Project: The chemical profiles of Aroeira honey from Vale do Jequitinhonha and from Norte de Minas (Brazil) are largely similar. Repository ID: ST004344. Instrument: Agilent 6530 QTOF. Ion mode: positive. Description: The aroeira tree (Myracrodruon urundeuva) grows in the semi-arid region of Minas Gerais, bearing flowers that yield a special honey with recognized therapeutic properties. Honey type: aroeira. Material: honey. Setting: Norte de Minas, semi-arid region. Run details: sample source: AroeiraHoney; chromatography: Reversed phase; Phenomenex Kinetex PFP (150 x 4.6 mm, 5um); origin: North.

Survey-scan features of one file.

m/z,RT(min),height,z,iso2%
273.185,5.57,1.3e3,-,-
214.145,5.57,1.1e3,-,-
134.943,5.57,1.0e3,-,-
943.993,5.58,1.0e3,-,-
102.128,5.59,3.2e3,-,-
265.023,5.59,1.6e3,-,-
315.157,5.59,1.4e3,-,-
414.270,5.60,1.9e3,-,-
127.073,5.60,1.2e3,-,-
144.065,5.60,1.2e3,-,-
103.055,5.62,2.0e3,-,-
133.928,5.62,2.0e3,-,-
207.030,5.62,1.0e3,-,-
126.949,5.62,1.0e3,-,-
138.962,5.63,1.6e3,-,-
134.940,5.63,1.3e3,-,-
125.024,5.63,1.3e3,-,-
170.083,5.63,9.9e2,-,-
206.092,5.64,1.1e3,-,-
216.980,5.65,1.1e3,-,-
275.111,5.65,2.4e3,-,-
118.066,5.65,1.0e3,-,-
320.114,5.66,2.2e3,-,-
229.059,5.67,1.9e3,-,-
180.102,5.67,1.1e3,-,-
142.907,5.67,1.0e3,-,-
122.097,5.68,2.4e3,-,-
125.928,5.68,1.4e3,-,-
141.003,5.69,1.3e3,-,-
441.806,5.69,1.3e3,-,-
129.101,5.69,9.9e2,-,-
123.045,5.70,1.1e3,-,-
231.077,5.72,2.7e3,-,-
127.041,5.72,1.9e3,-,-
351.121,5.72,1.1e3,-,-
130.066,5.73,1.4e3,-,-
316.993,5.74,1.1e3,-,-
126.948,5.74,9.9e2,-,-
234.155,5.75,1.7e3,-,-
366.263,5.75,1.7e3,-,-
139.007,5.75,1.4e3,-,-
506.418,5.75,1.1e3,-,-
172.134,5.75,1.1e3,-,-
383.145,5.76,4.4e3,-,-
458.421,5.76,1.8e3,-,-
193.931,5.77,1.3e3,-,-
152.056,5.78,1.2e3,-,-
120.082,5.79,1.3e3,-,-
234.158,5.80,3.0e3,-,-
127.074,5.80,1.0e3,-,-
167.034,5.81,1.5e3,-,-
122.097,5.82,2.4e3,-,-
393.298,5.82,1.7e3,-,-
214.143,5.82,1.7e3,-,-
140.957,5.82,1.6e3,-,-
252.170,5.82,1.3e3,-,-
303.148,5.82,1.1e3,-,-
297.243,5.82,2.0e3,-,-
413.218,5.82,1.2e3,-,-
299.114,5.83,1.6e3,-,-
236.149,5.83,1.1e3,-,-
290.114,5.84,1.3e3,-,-
943.994,5.84,9.9e2,-,-
265.026,5.85,1.6e3,-,-
105.070,5.85,1.1e3,-,-
272.144,5.85,1.0e3,-,-
394.206,5.86,1.0e3,-,-
134.942,5.87,1.2e3,-,-
365.106,5.87,1.1e3,-,-
114.947,5.87,1.0e3,-,-
143.034,5.87,1.2e3,-,-
322.129,5.89,2.6e3,-,-
124.040,5.89,1.4e3,-,-
121.030,5.90,2.0e3,-,-
339.155,5.90,2.0e3,-,-
109.102,5.90,1.2e3,-,-
262.108,5.90,1.1e3,-,-
265.023,5.91,1.5e3,-,-
130.124,5.91,1.1e3,-,-
177.099,5.91,1.0e3,-,-
241.944,5.92,2.0e3,-,-
543.180,5.92,1.9e3,-,-
160.077,5.92,2.6e3,-,-
166.960,5.92,1.4e3,-,-
112.956,5.93,1.9e3,-,-
111.044,5.94,1.2e3,-,-
441.802,5.94,1.2e3,-,-
383.146,5.95,2.5e3,1,-
214.144,5.95,2.4e3,-,-
152.903,5.95,2.1e3,-,-
351.119,5.95,1.4e3,-,-
140.986,5.95,9.9e2,-,-
123.045,5.96,3.2e3,-,-
250.087,5.96,1.1e3,-,-
207.032,5.96,1.0e3,-,-
119.050,5.97,1.3e3,-,-
147.044,5.97,1.2e3,-,-
176.092,5.98,2.6e3,-,-
236.150,5.98,1.1e3,-,-
113.964,5.98,2.6e3,-,-
170.996,5.98,1.3e3,-,-
110.009,6.00,2.6e3,-,-
241.946,6.00,2.2e3,-,-
137.963,6.00,1.2e3,-,-
273.186,6.01,1.1e3,-,-
131.930,6.02,4.4e3,-,-
190.144,6.02,2.2e3,-,-
122.097,6.03,3.4e3,-,-
122.968,6.03,1.6e3,-,-
174.104,6.03,1.2e3,-,-
107.069,6.03,1.2e3,-,-
297.241,6.04,1.9e3,1,-
315.156,6.04,1.8e3,-,-
124.041,6.04,1.5e3,-,-
245.077,6.04,1.0e3,-,-
161.061,6.06,2.2e3,-,-
130.124,6.06,1.1e3,-,-
943.995,6.08,1.3e3,-,-
170.997,6.09,1.2e3,-,-
121.029,6.09,1.8e3,-,-
135.045,6.09,1.6e3,-,-
271.261,6.09,1.1e3,-,-
393.298,6.10,2.5e3,-,-
353.303,6.10,1.2e3,-,-
126.968,6.10,1.1e3,-,-
308.113,6.12,1.5e3,-,-
193.931,6.12,9.9e2,-,-
273.184,6.13,1.0e3,-,-
122.056,6.13,9.9e2,-,-
149.062,6.14,1.4e3,-,-
127.073,6.14,1.1e3,-,-
137.966,6.14,1.0e3,-,-
194.118,6.15,2.9e3,-,-
152.981,6.15,1.9e3,-,-
244.942,6.15,1.9e3,-,-
136.062,6.15,1.3e3,-,-
490.192,6.16,2.3e3,1,-
180.102,6.16,1.7e3,-,-
282.120,6.17,1.3e3,-,-
124.964,6.17,1.0e3,-,-
365.131,6.18,1.8e3,-,-
179.071,6.18,1.1e3,-,-
150.078,6.18,9.9e2,-,-
100.957,6.19,1.8e3,-,-
122.097,6.19,3.2e3,-,-
109.944,6.19,1.2e3,-,-
173.071,6.20,2.5e3,-,-
158.060,6.20,1.1e3,-,-
414.270,6.21,1.7e3,-,-
107.050,6.21,1.5e3,-,-
137.964,6.21,1.4e3,-,-
111.044,6.21,1.2e3,-,-
413.221,6.21,1.1e3,-,-
394.209,6.23,1.2e3,-,-
105.034,6.23,1.2e3,-,-
120.081,6.24,2.5e3,-,-
166.086,6.24,1.5e3,-,-
248.150,6.24,1.3e3,-,-
124.039,6.24,1.2e3,-,-
351.121,6.25,3.1e3,1,-
246.112,6.25,3.0e3,1,-
246.113,6.25,3.7e3,1,-
274.107,6.25,2.3e3,-,-
244.098,6.25,1.7e3,-,-
441.300,6.25,1.1e3,-,-
220.097,6.26,1.8e3,-,-
140.958,6.26,1.3e3,-,-
159.067,6.26,1.2e3,-,-
392.291,6.26,1.1e3,-,-
282.133,6.27,1.7e3,-,-
136.075,6.27,1.6e3,-,-
265.022,6.27,1.5e3,-,-
115.054,6.27,1.3e3,-,-
153.041,6.27,1.3e3,-,-
180.977,6.27,1.1e3,-,-
111.043,6.28,1.1e3,-,-
166.958,6.28,1.1e3,-,-
132.081,6.29,4.5e3,-,-
131.072,6.29,1.5e3,-,-
117.058,6.29,9.9e2,-,-
143.073,6.30,1.8e3,-,-
120.908,6.30,1.0e3,-,-
176.094,6.30,9.9e2,-,-
320.111,6.30,9.8e2,-,-
170.997,6.31,1.4e3,-,-
501.155,6.31,1.3e3,-,-
382.149,6.31,1.0e3,-,-
166.960,6.34,1.7e3,-,-
153.139,6.35,1.0e3,-,-
196.131,6.36,2.9e3,1,-
409.198,6.36,2.7e3,1,-
472.155,6.36,1.4e3,-,-
110.009,6.37,2.1e3,-,-
232.097,6.39,1.4e3,-,-
174.990,6.41,1.6e3,-,-
175.919,6.41,1.1e3,-,-
232.100,6.43,1.0e3,-,-
350.086,6.44,1.3e3,-,-
116.931,6.45,1.6e3,-,-
114.129,6.45,1.5e3,-,-
162.129,6.45,1.2e3,-,-
170.996,6.46,1.1e3,-,-
138.963,6.46,1.6e3,-,-
136.076,6.46,1.3e3,-,-
146.060,6.46,1.2e3,-,-
319.132,6.46,1.1e3,-,-
412.219,6.48,2.5e3,-,-
178.123,6.48,1.7e3,-,-
311.076,6.48,1.4e3,-,-
126.970,6.49,1.0e3,-,-
162.131,6.50,1.2e3,-,-
652.244,6.51,1.4e3,-,-
232.098,6.51,1.0e3,-,-
294.125,6.52,2.1e3,-,-
302.145,6.52,3.3e3,-,-
138.965,6.52,1.4e3,-,-
218.083,6.52,1.3e3,-,-
388.077,6.52,1.1e3,-,-
202.086,6.52,1.1e3,-,-
721.216,6.52,1.0e3,-,-
418.036,6.53,1.8e3,-,-
209.099,6.53,1.3e3,-,-
134.096,6.53,1.1e3,-,-
186.091,6.53,1.0e3,-,-
217.104,6.54,2.0e3,-,-
262.109,6.54,1.3e3,-,-
404.058,6.54,1.0e3,-,-
386.085,6.54,9.8e2,-,-
208.097,6.55,4.3e3,-,-
276.055,6.55,2.1e3,-,-
274.108,6.55,2.1e3,-,-
464.062,6.55,1.8e3,-,-
342.201,6.55,1.3e3,-,-
293.178,6.55,1.0e3,-,-
232.135,6.56,2.5e3,-,-
402.064,6.56,2.4e3,-,-
280.120,6.56,1.7e3,-,-
150.092,6.56,1.4e3,-,-
694.220,6.56,1.4e3,-,-
246.113,6.57,4.4e3,1,-
109.028,6.57,3.2e3,-,-
127.039,6.57,2.3e3,-,-
144.081,6.57,1.8e3,-,-
298.129,6.57,1.7e3,-,-
709.191,6.57,1.7e3,-,-
715.199,6.57,1.6e3,-,-
244.097,6.57,1.3e3,-,-
228.102,6.57,9.8e2,-,-
699.231,6.57,2.3e3,1,-
412.094,6.57,1.5e3,-,-
546.147,6.57,1.3e3,1,-
153.141,6.57,1.0e3,-,-
162.092,6.58,3.2e3,-,-
332.111,6.58,3.1e3,-,-
268.120,6.58,1.1e3,-,-
501.159,6.59,4.1e3,1,-
196.132,6.59,1.4e3,-,-
677.241,6.59,1.0e3,-,-
693.218,6.60,4.4e3,-,-
405.174,6.60,2.0e3,1,-
382.058,6.60,2.0e3,-,-
204.101,6.60,1.6e3,-,-
163.123,6.60,1.3e3,-,-
230.079,6.60,1.3e3,-,-
167.034,6.60,1.1e3,-,-
554.155,6.60,1.1e3,-,-
148.076,6.61,4.0e3,-,-
353.134,6.61,2.7e3,-,-
381.053,6.61,2.0e3,-,-
276.055,6.61,1.8e3,-,-
470.167,6.61,1.5e3,-,-
354.136,6.61,1.1e3,-,-
529.152,6.62,4.1e3,1,-
391.095,6.62,2.3e3,-,-
250.039,6.62,2.1e3,-,-
701.211,6.62,2.0e3,1,-
117.058,6.62,1.7e3,-,-
723.191,6.62,1.4e3,-,-
292.025,6.62,1.3e3,-,-
375.124,6.62,1.2e3,-,-
730.165,6.62,1.1e3,-,-
679.232,6.62,1.0e3,-,-
315.104,6.62,9.8e2,-,-
420.034,6.62,9.7e2,-,-
520.204,6.63,4.4e3,1,-
188.068,6.63,3.8e3,-,-
255.982,6.63,3.3e3,-,-
385.086,6.63,2.9e3,-,-
518.214,6.63,2.1e3,1,-
528.145,6.63,2.0e3,-,-
539.158,6.63,1.9e3,-,-
387.163,6.63,1.8e3,-,-
549.170,6.63,1.8e3,1,-
731.170,6.63,1.6e3,-,-
101.039,6.63,1.5e3,-,-
547.138,6.63,1.5e3,-,-
467.087,6.63,1.4e3,-,-
421.063,6.63,1.4e3,-,-
569.119,6.63,1.4e3,-,-
299.115,6.63,1.3e3,-,-
554.147,6.63,1.3e3,1,-
314.100,6.63,1.3e3,-,-
752.151,6.63,1.2e3,-,-
740.205,6.63,1.1e3,-,-
896.241,6.63,1.1e3,-,-
578.157,6.63,1.0e3,-,-
397.114,6.63,1.0e3,-,-
753.153,6.63,1.0e3,-,-
302.010,6.63,2.4e3,-,-
553.148,6.63,1.8e3,-,-
542.185,6.63,1.7e3,-,-
515.186,6.63,1.7e3,1,84
556.168,6.63,1.7e3,1,-
407.068,6.63,1.5e3,-,-
331.147,6.63,1.3e3,-,-
257.980,6.63,1.3e3,-,-
387.087,6.63,1.2e3,-,-
419.315,6.63,1.1e3,-,-
339.106,6.64,3.3e3,1,-
311.077,6.64,1.7e3,-,-
392.095,6.64,1.2e3,-,-
373.108,6.64,1.1e3,-,-
499.165,6.64,1.1e3,-,-
224.032,6.64,1.0e3,-,-
168.093,6.65,1.3e3,-,-
143.059,6.65,1.2e3,-,-
365.107,6.66,3.1e3,-,-
162.071,6.66,1.3e3,-,-
230.077,6.66,1.2e3,-,-
293.179,6.66,1.1e3,-,-
392.099,6.66,1.1e3,-,-
234.062,6.66,1.1e3,-,-
264.054,6.68,1.8e3,-,-
256.099,6.68,1.6e3,-,-
202.098,6.68,1.3e3,-,-
333.112,6.68,1.0e3,-,-
156.076,6.68,1.0e3,-,-
401.190,6.68,1.1e3,-,-
321.139,6.69,2.2e3,-,-
294.126,6.69,1.3e3,-,-
156.080,6.69,1.1e3,-,-
232.153,6.70,1.3e3,-,-
302.195,6.71,1.2e3,-,-
446.202,6.72,1.7e3,-,-
112.956,6.72,1.4e3,-,-
144.079,6.72,1.0e3,-,-
175.151,6.73,1.8e3,-,-
138.965,6.73,1.8e3,-,-
366.211,6.73,1.4e3,-,-
190.087,6.73,1.3e3,-,-
242.100,6.73,4.1e3,-,-
202.107,6.73,2.2e3,-,-
184.097,6.73,1.7e3,-,-
258.067,6.73,1.2e3,-,-
274.115,6.73,1.1e3,-,-
167.031,6.74,1.1e3,-,-
122.968,6.75,1.3e3,-,-
166.958,6.75,1.2e3,-,-
250.164,6.76,1.2e3,-,-
393.199,6.76,1.2e3,-,-
284.120,6.77,1.2e3,-,-
150.027,6.78,4.6e3,-,-
283.122,6.78,3.0e3,-,-
446.202,6.79,3.7e3,1,-
121.029,6.79,2.9e3,-,-
255.269,6.79,1.2e3,-,-
162.130,6.79,1.1e3,-,-
104.107,6.79,1.0e3,-,-
315.157,6.79,1.8e3,1,-
319.132,6.79,1.1e3,-,-
409.161,6.81,1.1e3,-,-
151.026,6.82,1.1e3,-,-
122.057,6.82,1.0e3,-,-
441.803,6.82,1.0e3,-,-
230.130,6.83,2.4e3,-,-
216.980,6.83,1.1e3,-,-
274.120,6.84,2.5e3,-,-
156.077,6.84,2.2e3,-,-
342.107,6.84,2.0e3,-,-
256.110,6.84,1.9e3,-,-
265.023,6.84,1.7e3,-,-
339.107,6.84,1.1e3,-,-
175.920,6.84,1.1e3,-,-
179.069,6.84,1.0e3,-,-
141.959,6.85,1.5e3,-,-
227.126,6.85,1.3e3,-,-
128.951,6.86,3.5e3,-,-
501.159,6.86,1.8e3,-,-
173.108,6.86,1.2e3,-,-
221.092,6.87,2.8e3,-,-
191.119,6.87,2.0e3,-,-
170.996,6.87,1.6e3,-,-
353.303,6.87,1.5e3,-,-
231.085,6.87,1.2e3,-,-
132.045,6.88,4.1e3,1,-
281.122,6.88,2.4e3,-,-
273.184,6.88,1.4e3,-,-
126.970,6.88,1.2e3,-,-
109.943,6.88,1.2e3,-,-
367.151,6.89,4.3e3,1,-
